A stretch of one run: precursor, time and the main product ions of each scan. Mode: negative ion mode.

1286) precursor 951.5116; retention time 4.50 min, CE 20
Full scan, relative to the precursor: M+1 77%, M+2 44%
540.165;19
541.170;8
553.177;4
554.181;15
555.188;46
556.191;21
557.189;7
626.202;9
627.207;10
628.211;5
905.507;10
906.510;8
907.512;5
951.513;100

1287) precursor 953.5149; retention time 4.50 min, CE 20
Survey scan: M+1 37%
540.163;19
541.168;20
542.166;13
554.180;16
555.188;44
556.190;40
557.188;22
627.204;12
628.209;13
905.496;7
906.510;12
907.508;9
951.512;50
953.515;100

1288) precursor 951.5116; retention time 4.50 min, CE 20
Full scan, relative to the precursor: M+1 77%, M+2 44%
540.167;18
541.171;8
542.173;4
554.180;13
555.188;38
556.190;17
557.189;6
626.204;8
627.207;10
628.211;5
905.508;8
906.516;7
907.512;5
951.512;100

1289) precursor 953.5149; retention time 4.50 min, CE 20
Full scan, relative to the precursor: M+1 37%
540.168;16
541.169;16
542.163;8
554.180;14
555.187;38
556.191;37
557.189;23
626.202;7
627.212;12
628.208;13
906.515;13
907.508;8
951.513;50
953.512;100

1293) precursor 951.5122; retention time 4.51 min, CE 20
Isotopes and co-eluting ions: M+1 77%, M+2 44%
540.168;16
541.169;8
553.178;4
554.182;13
555.191;35
556.196;17
557.186;8
626.203;7
627.211;7
628.218;5
905.505;9
906.505;7
907.523;3
951.514;100

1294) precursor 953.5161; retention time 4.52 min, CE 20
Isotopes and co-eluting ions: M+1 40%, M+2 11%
540.166;20
541.172;22
542.162;10
554.178;18
555.189;47
556.194;44
557.193;24
626.202;9
627.207;12
628.213;12
906.516;14
907.506;13
951.519;56
953.520;100

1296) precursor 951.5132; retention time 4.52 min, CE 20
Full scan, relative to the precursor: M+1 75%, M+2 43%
540.164;18
541.170;8
554.175;17
555.190;46
556.194;18
557.194;8
626.208;9
627.210;12
628.213;5
629.195;4
905.502;9
906.515;6
907.513;7
951.516;100

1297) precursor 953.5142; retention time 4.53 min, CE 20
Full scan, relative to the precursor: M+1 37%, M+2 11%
540.166;17
541.174;18
542.173;10
554.180;14
555.186;46
556.190;38
557.193;28
627.209;14
628.213;9
906.507;15
907.513;12
909.480;9
951.514;56
953.518;100

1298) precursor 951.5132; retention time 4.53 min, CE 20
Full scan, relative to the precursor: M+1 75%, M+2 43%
540.170;14
541.170;5
542.176;3
554.183;10
555.189;38
556.189;20
557.190;7
626.205;9
627.206;10
628.210;5
905.508;8
906.511;8
907.515;4
951.513;100

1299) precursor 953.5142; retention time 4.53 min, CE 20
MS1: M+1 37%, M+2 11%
540.168;19
541.168;17
542.163;11
554.188;13
555.190;38
556.193;34
557.190;18
626.206;7
627.201;10
628.214;7
905.507;6
907.516;9
951.513;51
953.516;100

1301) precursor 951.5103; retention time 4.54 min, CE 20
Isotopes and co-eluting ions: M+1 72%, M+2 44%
540.164;17
541.162;7
553.168;4
554.185;14
555.189;40
556.190;25
557.187;5
626.207;8
627.208;8
628.209;5
905.511;13
906.508;9
907.517;4
951.513;100

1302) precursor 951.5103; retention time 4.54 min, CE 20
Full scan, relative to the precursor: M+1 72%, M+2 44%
540.164;18
541.169;11
553.178;6
554.179;17
555.187;45
556.191;19
557.192;5
626.206;12
627.212;8
628.210;5
905.508;13
906.508;6
907.521;4
951.513;100

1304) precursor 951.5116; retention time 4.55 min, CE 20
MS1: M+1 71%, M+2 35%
540.168;17
541.178;10
542.171;4
554.177;14
555.189;49
556.186;20
557.190;4
626.200;8
627.201;7
628.195;5
905.517;10
906.514;7
907.523;5
951.514;100

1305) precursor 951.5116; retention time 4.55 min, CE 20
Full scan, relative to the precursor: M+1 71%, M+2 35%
540.161;12
541.152;5
541.183;6
553.174;6
554.174;15
555.191;41
556.185;14
557.184;7
569.180;4
626.204;8
905.524;6
906.523;4
907.510;5
951.507;100

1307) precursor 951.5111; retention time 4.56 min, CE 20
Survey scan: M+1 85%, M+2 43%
510.185;5
540.170;19
541.149;3
544.646;8
554.182;20
555.191;41
556.197;8
557.193;10
626.206;15
626.243;4
627.217;11
628.205;3
905.500;7
951.511;100

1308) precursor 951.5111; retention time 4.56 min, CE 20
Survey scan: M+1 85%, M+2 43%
482.177;5
540.172;25
541.162;6
554.203;11
555.189;39
556.201;11
557.198;4
626.199;8
627.206;18
628.201;10
905.516;12
906.506;19
907.520;5
951.517;100

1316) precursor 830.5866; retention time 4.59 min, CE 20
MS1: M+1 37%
255.229;3
279.235;100
280.234;25
281.246;3
282.244;7
283.270;23
284.267;7
490.337;3
506.319;3
508.340;6
770.535;21
770.582;40
771.580;24
772.576;8

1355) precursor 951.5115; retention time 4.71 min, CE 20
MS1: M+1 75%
540.169;15
541.168;7
554.176;12
555.191;50
556.193;17
557.190;8
569.205;3
626.203;6
627.203;6
628.219;5
905.509;7
906.513;10
907.508;3
951.513;100

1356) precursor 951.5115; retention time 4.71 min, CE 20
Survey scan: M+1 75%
540.166;21
541.168;11
542.171;5
554.184;13
555.188;42
556.187;22
557.193;11
626.204;9
627.211;8
628.201;4
905.504;7
906.516;6
907.506;5
951.513;100

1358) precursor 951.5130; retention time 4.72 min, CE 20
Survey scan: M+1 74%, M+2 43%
540.168;23
541.166;11
542.181;5
554.187;15
555.192;44
556.194;23
557.186;7
626.206;9
627.212;12
628.211;7
905.513;13
906.503;8
907.505;6
951.514;100

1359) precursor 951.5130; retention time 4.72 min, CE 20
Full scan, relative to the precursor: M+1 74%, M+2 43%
540.164;19
541.171;8
542.183;4
554.184;15
555.193;36
556.191;19
557.194;8
626.204;8
627.211;6
628.208;7
905.512;6
906.531;3
907.501;6
951.514;100

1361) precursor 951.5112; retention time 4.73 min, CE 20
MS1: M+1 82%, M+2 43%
540.164;20
541.170;10
553.179;4
554.180;15
555.188;38
556.186;21
557.193;9
626.195;8
627.207;10
628.215;4
905.497;11
906.504;8
907.520;4
951.510;100

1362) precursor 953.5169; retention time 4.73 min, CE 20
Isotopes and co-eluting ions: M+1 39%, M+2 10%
540.158;16
541.170;19
542.165;14
543.187;7
554.179;17
555.189;45
556.190;37
557.193;19
627.204;14
628.205;9
906.512;14
907.514;9
951.512;41
953.514;100

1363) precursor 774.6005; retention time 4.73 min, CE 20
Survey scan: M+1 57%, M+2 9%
110.986;43
383.349;2
464.134;1
774.606;100

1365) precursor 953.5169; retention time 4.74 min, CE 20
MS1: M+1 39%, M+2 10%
540.167;17
541.170;24
542.169;12
550.196;9
554.184;22
555.187;41
556.188;42
557.194;19
558.185;11
627.207;13
906.511;12
907.509;9
951.511;55
953.516;100

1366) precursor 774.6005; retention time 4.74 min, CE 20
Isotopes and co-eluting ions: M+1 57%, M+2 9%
110.986;52
111.984;2
280.244;1
772.565;2
774.603;100

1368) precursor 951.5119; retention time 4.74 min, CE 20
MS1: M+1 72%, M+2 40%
540.166;20
541.164;13
542.161;4
554.184;14
555.191;42
556.195;25
557.184;10
626.204;7
627.186;4
628.217;5
905.508;9
906.520;7
907.506;7
951.515;100

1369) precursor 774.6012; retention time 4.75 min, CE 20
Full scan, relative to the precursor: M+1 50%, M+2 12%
110.985;47
111.984;1
280.241;1
756.569;2
774.602;100

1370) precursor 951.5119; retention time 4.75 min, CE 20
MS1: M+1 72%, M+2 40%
540.165;23
541.169;14
542.167;4
554.189;13
555.191;39
556.192;20
557.185;10
626.208;7
627.200;5
628.214;6
905.513;12
906.513;5
907.523;4
951.515;100

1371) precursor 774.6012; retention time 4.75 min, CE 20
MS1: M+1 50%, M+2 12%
107.110;1
110.985;25
111.984;1
279.246;1
320.739;1
383.365;1
390.237;1
392.385;1
520.177;1
536.878;1
581.342;3
742.594;1
754.427;1
774.609;100

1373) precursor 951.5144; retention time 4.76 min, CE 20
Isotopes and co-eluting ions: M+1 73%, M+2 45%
525.608;4
540.167;23
541.148;4
541.175;10
554.180;20
555.191;53
556.186;30
557.198;7
626.210;11
627.214;8
628.208;5
905.496;13
907.521;5
951.513;100

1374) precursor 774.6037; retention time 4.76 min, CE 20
110.986;45
477.352;2
774.599;100

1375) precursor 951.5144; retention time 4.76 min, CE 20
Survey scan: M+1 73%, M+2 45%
540.168;23
541.160;6
554.189;13
555.190;39
556.188;15
557.164;6
557.205;6
626.210;5
627.215;4
628.188;5
905.523;5
906.505;4
907.506;5
951.513;100

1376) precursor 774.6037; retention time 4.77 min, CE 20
110.979;19
110.986;56
166.027;3
390.231;1
628.815;1
637.098;2
774.608;100

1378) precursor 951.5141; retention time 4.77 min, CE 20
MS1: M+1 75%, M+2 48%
540.164;19
541.164;7
542.164;6
554.184;14
555.191;30
556.192;16
557.189;4
626.202;9
627.212;4
628.200;4
628.233;5
905.483;4
906.506;7
951.510;100

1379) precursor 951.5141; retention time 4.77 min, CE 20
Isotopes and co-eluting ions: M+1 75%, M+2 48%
469.226;4
540.161;17
541.173;19
542.171;4
553.173;5
554.183;11
555.192;52
556.194;23
557.194;4
626.175;8
626.210;6
905.509;5
907.516;4
951.509;100

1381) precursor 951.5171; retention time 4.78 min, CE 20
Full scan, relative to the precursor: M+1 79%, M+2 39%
540.174;16
551.178;5
553.171;6
554.178;27
555.174;18
555.199;34
556.194;16
557.193;6
626.199;11
627.198;5
905.521;12
906.478;5
907.517;6
951.517;100

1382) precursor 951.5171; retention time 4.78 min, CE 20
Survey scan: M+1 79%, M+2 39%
540.170;25
541.174;13
554.171;8
554.203;12
555.191;78
556.204;16
557.190;7
626.209;10
627.208;13
628.215;9
905.510;11
906.529;8
907.507;6
951.510;100

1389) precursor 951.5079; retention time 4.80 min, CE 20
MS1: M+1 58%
391.188;13
540.166;16
541.169;7
542.185;7
553.179;5
554.174;9
554.221;6
555.194;53
556.198;22
557.189;9
626.207;6
627.201;11
906.516;4
951.510;100

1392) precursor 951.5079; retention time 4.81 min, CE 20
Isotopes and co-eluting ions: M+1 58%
476.106;5
540.172;25
550.201;7
554.173;14
555.192;29
556.200;25
557.168;5
557.211;11
627.183;7
628.222;4
905.492;9
905.540;5
908.752;5
951.517;100

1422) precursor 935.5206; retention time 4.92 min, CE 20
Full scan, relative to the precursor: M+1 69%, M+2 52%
526.197;11
526.981;8
527.175;5
528.174;6
541.214;32
542.214;17
543.206;7
612.231;6
613.242;6
615.255;7
824.452;7
889.499;9
923.513;5
935.529;100

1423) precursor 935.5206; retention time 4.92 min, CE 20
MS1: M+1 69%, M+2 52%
509.248;4
526.193;20
527.192;10
540.207;5
541.206;46
542.212;10
543.201;8
581.209;4
612.230;10
613.223;6
614.221;5
889.517;3
890.503;4
935.516;100

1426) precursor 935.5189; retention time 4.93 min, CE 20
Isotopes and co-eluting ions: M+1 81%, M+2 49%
526.193;17
527.184;9
527.221;3
540.203;20
541.211;47
542.214;11
543.181;17
565.203;3
584.925;5
612.222;10
613.223;5
889.526;10
890.545;5
935.525;100

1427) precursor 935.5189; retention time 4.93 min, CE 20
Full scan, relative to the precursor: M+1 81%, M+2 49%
526.183;6
527.208;4
528.183;3
537.208;3
540.189;5
541.203;29
542.211;6
563.193;3
612.203;3
889.517;6
890.530;7
891.516;4
920.327;3
935.513;100

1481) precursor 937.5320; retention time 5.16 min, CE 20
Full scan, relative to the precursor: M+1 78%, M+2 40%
526.190;18
527.195;8
538.225;3
540.200;10
541.207;40
542.213;12
542.608;4
543.213;7
612.219;5
613.242;10
616.022;4
891.513;8
893.540;4
937.536;100

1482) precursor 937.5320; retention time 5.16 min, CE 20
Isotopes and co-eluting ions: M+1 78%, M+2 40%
526.181;13
526.202;6
540.213;5
541.211;29
541.268;3
542.211;16
543.217;3
612.226;8
613.237;4
614.230;5
891.536;10
892.529;6
893.554;4
937.536;100

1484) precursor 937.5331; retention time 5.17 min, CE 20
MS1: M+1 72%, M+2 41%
526.187;14
527.193;11
539.186;3
540.200;8
541.210;39
542.218;12
543.210;7
612.230;6
613.226;5
614.225;3
891.530;9
892.528;5
893.539;3
937.534;100

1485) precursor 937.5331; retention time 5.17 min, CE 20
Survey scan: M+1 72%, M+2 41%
526.187;12
527.188;5
537.215;1
540.199;6
541.207;30
542.215;13
543.217;6
612.227;3
613.221;6
614.237;2
891.533;7
892.519;5
893.532;3
937.535;100

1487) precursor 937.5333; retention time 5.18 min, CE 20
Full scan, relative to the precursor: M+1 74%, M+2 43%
526.186;14
527.193;7
528.194;2
540.203;7
541.211;32
542.216;14
543.212;4
612.226;6
613.231;6
614.233;4
891.530;7
892.535;6
893.535;4
937.538;100

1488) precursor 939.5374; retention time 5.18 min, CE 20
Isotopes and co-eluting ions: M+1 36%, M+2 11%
526.189;12
527.195;11
528.189;7
540.198;7
541.212;26
542.214;27
543.216;15
613.230;7
614.235;6
891.537;5
892.532;11
893.531;8
937.539;46
939.542;100

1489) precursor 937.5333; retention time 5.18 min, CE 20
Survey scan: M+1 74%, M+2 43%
526.187;12
527.190;6
528.194;2
540.206;6
541.210;29
542.214;11
543.212;5
612.220;5
613.238;5
614.239;3
891.525;7
892.527;6
893.536;3
937.536;100

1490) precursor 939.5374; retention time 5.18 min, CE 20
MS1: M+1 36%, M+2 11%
526.184;12
527.189;15
528.193;8
540.206;7
541.209;28
542.212;28
543.206;16
612.221;5
613.225;5
614.228;9
892.526;9
893.538;7
937.533;48
939.535;100

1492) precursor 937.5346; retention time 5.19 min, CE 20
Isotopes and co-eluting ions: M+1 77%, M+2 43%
526.186;13
527.191;6
528.189;2
540.200;7
541.208;34
542.211;13
543.214;5
612.221;6
613.231;5
614.237;3
891.529;8
892.530;7
893.535;3
937.534;100

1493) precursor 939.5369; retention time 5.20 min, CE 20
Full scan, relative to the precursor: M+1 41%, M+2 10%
526.189;9
527.191;9
528.185;6
540.201;6
541.210;23
542.212;24
543.213;12
544.214;4
613.228;5
614.231;5
892.534;9
893.536;7
937.534;51
939.537;100

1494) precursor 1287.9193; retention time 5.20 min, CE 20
296.083;1
395.390;22
396.373;2
396.401;2
540.189;1
541.212;5
542.200;2
612.230;1
613.213;1
891.520;1
892.555;5
1031.445;1
1271.829;1
1287.926;100

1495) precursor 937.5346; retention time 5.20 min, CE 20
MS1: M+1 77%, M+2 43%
526.187;13
527.188;6
528.188;2
540.198;7
541.208;30
542.211;14
543.212;6
612.225;5
613.228;5
614.236;4
891.531;8
892.529;7
893.536;4
937.533;100

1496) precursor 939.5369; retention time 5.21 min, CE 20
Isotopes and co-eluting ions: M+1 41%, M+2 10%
526.185;15
527.190;13
528.187;7
540.200;9
541.208;29
542.212;31
543.210;18
612.226;4
613.232;8
614.228;7
892.529;9
893.531;7
937.532;52
939.535;100

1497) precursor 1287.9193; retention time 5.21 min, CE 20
395.382;19
395.399;7
396.398;5
483.202;3
526.185;4
541.204;9
542.201;4
543.197;1
554.240;1
613.234;2
891.488;2
891.541;4
892.524;3
1287.920;100

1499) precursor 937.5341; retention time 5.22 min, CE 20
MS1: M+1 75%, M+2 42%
526.188;14
527.189;7
528.186;2
540.201;6
541.209;30
542.214;15
543.210;5
612.221;6
613.227;6
614.235;3
891.526;8
892.537;7
893.532;4
937.536;100

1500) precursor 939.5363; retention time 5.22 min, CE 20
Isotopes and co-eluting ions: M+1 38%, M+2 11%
526.187;11
527.192;13
528.191;7
540.201;7
541.210;29
542.211;29
543.214;17
613.230;8
614.229;6
891.532;4
892.535;9
893.535;7
937.535;52
939.539;100

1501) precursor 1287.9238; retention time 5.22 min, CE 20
395.055;1
395.388;26
396.408;4
526.188;2
537.217;1
541.211;8
541.255;2
542.219;1
595.218;2
612.216;2
892.523;1
893.536;1
1285.631;1
1287.922;100

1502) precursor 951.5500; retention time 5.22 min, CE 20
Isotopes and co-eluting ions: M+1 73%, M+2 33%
497.200;6
526.188;11
527.191;4
537.207;3
540.195;12
541.207;29
542.211;17
543.215;4
555.198;3
612.238;3
614.228;4
891.533;8
892.537;7
951.552;100

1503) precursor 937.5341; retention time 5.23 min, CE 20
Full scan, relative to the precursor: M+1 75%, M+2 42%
526.188;13
527.189;6
539.204;2
540.202;7
541.210;29
542.213;14
543.211;6
612.222;5
613.230;6
614.235;3
891.526;8
892.532;6
893.534;4
937.534;100

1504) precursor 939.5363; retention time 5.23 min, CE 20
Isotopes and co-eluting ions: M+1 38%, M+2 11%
526.187;14
527.190;14
528.188;7
540.204;6
541.209;33
542.214;29
543.212;17
544.216;5
613.230;7
614.231;8
892.532;11
893.538;9
937.536;53
939.540;100

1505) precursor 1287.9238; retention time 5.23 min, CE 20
395.385;20
396.395;3
483.208;4
484.216;2
495.207;1
526.156;2
539.232;3
541.223;9
612.224;2
613.229;3
802.725;1
891.545;5
892.533;3
1287.928;100

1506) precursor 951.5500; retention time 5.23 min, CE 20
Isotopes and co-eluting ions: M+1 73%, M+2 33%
377.696;2
483.216;4
526.188;10
527.202;7
528.185;3
540.199;4
541.212;21
542.210;14
543.209;5
612.228;4
613.221;7
891.541;7
892.548;6
951.558;100

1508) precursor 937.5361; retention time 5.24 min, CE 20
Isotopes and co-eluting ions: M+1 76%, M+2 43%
526.188;13
527.189;6
528.186;3
540.202;8
541.209;31
542.211;15
543.210;6
612.221;6
613.228;6
614.232;4
891.532;8
892.530;6
893.533;4
937.533;100

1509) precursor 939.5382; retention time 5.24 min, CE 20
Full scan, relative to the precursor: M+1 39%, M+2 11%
526.187;12
527.189;13
528.188;5
540.203;7
541.208;27
542.211;29
543.213;15
613.230;7
614.228;7
891.524;4
892.533;10
893.531;8
937.535;45
939.536;100

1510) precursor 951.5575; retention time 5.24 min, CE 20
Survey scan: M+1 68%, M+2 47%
469.179;5
483.208;4
526.178;13
527.194;10
537.224;5
540.198;9
541.211;24
542.227;9
543.197;6
612.228;6
613.232;6
614.219;6
891.511;8
951.544;100

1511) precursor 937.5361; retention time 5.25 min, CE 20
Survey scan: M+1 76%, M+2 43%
526.188;12
527.188;6
528.181;2
540.201;6
541.209;31
542.211;14
543.209;6
612.225;5
613.229;6
614.232;2
891.525;9
892.531;5
893.530;3
937.532;100

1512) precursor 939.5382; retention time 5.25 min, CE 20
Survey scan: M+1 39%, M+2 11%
526.184;13
527.188;13
528.187;8
540.203;8
541.208;28
542.211;26
543.212;18
613.226;8
614.227;7
891.524;5
892.530;11
893.536;7
937.534;47
939.537;100

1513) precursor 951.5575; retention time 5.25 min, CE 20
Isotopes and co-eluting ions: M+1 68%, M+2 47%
468.177;4
483.203;5
526.198;10
527.221;7
540.205;9
541.209;29
541.477;3
542.217;15
543.215;7
595.195;4
612.239;4
891.514;10
892.541;5
951.547;100

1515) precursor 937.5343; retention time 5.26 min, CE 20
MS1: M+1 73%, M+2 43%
526.187;12
527.186;5
528.189;2
540.203;7
541.211;30
542.213;14
543.214;5
612.224;5
613.226;6
614.232;3
891.529;8
892.531;7
893.535;3
937.533;100

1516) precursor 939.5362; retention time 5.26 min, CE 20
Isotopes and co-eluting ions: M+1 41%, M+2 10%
526.183;13
527.189;14
528.185;6
540.201;8
541.207;29
542.213;30
543.211;18
544.209;5
613.229;8
614.230;7
892.527;12
893.534;7
937.533;48
939.536;100

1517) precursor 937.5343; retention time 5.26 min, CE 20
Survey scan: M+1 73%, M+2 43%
526.185;12
527.190;6
528.190;2
540.202;6
541.209;29
542.211;14
543.209;5
612.222;6
613.228;6
614.233;3
891.530;8
892.533;6
893.529;4
937.533;100

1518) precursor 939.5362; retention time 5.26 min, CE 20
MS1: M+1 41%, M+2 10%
526.186;12
527.188;13
528.192;8
540.201;7
541.207;30
542.213;28
543.209;15
612.228;4
613.229;6
614.230;7
892.529;11
893.530;7
937.533;52
939.537;100

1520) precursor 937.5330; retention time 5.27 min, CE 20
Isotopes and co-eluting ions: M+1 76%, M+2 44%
526.187;14
527.189;5
528.182;2
540.202;6
541.208;28
542.210;14
543.212;5
612.224;5
613.230;5
614.231;3
891.524;9
892.531;6
893.535;3
937.533;100

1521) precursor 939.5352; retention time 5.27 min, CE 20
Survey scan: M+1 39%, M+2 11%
526.186;12
527.190;12
528.188;7
540.206;7
541.211;29
542.212;26
543.210;15
613.227;7
614.236;6
891.527;5
892.533;10
893.531;6
937.534;48
939.538;100

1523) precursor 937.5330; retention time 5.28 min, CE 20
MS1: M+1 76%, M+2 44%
526.188;12
527.191;5
528.194;2
540.195;6
541.208;28
542.213;13
543.211;5
612.225;4
613.230;5
614.233;3
891.529;8
892.532;5
893.539;3
937.534;100

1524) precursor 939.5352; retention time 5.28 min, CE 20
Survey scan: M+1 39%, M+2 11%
526.181;12
527.190;14
528.190;8
540.203;9
541.213;32
542.212;33
543.211;18
613.229;7
614.232;6
891.526;5
892.526;10
893.534;9
937.535;55
939.536;100

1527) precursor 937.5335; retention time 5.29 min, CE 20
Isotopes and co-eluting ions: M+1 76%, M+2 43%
526.187;11
527.189;5
528.187;4
540.201;7
541.208;31
542.209;14
543.211;6
612.222;7
613.227;5
614.235;3
891.529;8
892.529;5
893.529;4
937.532;100

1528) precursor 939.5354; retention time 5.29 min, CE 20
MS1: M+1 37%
526.181;12
527.191;10
528.191;9
540.207;7
541.210;28
542.214;30
543.210;15
612.228;4
613.227;8
614.232;6
892.534;11
893.535;7
937.532;51
939.538;100

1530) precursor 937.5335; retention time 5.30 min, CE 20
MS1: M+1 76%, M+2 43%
526.185;11
527.191;5
528.191;2
540.197;4
541.209;31
542.212;12
543.212;5
612.229;5
613.230;5
614.235;3
891.530;9
892.530;6
893.535;3
937.534;100

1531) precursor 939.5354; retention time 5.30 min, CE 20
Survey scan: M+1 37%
526.183;9
527.193;12
528.188;7
540.202;5
541.208;26
542.210;26
543.211;16
544.209;6
613.229;8
891.529;4
892.536;10
893.540;6
937.533;51
939.536;100

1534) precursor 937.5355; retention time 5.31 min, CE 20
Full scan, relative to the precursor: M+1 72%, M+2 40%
483.207;2
526.184;10
527.191;5
540.205;6
541.213;27
542.215;12
543.209;5
612.231;5
613.230;6
614.237;2
891.531;6
892.533;5
893.526;4
937.536;100

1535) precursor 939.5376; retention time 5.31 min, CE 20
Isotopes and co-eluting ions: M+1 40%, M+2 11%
526.190;16
527.194;13
528.185;5
540.229;6
541.214;40
542.211;27
543.210;19
612.217;5
613.228;7
614.233;6
892.528;11
893.534;10
937.538;56
939.541;100

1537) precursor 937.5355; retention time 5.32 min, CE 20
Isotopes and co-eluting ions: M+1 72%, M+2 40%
526.185;10
527.190;5
539.193;2
540.202;6
541.210;26
542.217;13
543.218;3
612.222;4
613.231;4
614.229;2
891.526;8
892.537;5
893.531;4
937.535;100

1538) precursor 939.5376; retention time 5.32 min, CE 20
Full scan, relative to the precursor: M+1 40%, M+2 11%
526.180;13
527.188;6
528.190;8
540.201;9
541.208;32
542.218;24
543.210;16
613.235;7
614.237;4
891.525;5
892.526;14
893.535;9
937.530;51
939.536;100

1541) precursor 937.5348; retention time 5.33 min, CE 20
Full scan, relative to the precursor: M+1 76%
526.184;17
527.184;7
540.197;7
541.212;33
542.208;19
543.194;3
543.222;3
612.222;6
613.229;7
614.243;4
891.528;9
892.533;5
893.528;4
937.535;100

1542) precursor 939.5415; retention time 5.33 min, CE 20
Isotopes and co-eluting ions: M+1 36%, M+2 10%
483.214;5
526.183;10
527.194;7
528.199;5
540.202;7
541.211;27
542.211;31
543.209;13
544.207;5
613.221;8
892.540;12
893.531;10
937.529;45
939.538;100

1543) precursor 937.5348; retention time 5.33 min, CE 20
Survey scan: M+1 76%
526.188;9
527.192;5
528.186;2
540.204;5
541.212;25
542.208;13
543.218;5
612.231;3
613.235;4
614.232;3
891.541;6
892.523;5
893.536;2
937.535;100

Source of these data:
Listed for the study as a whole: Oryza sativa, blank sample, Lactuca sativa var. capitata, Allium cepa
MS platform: Waters Xevo G2 Q-Tof
This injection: cultivar: Coconut ice; organism: Helianthus annuus; tissue: leaf, stem; growth med: soil (promix and vermiculite)
Data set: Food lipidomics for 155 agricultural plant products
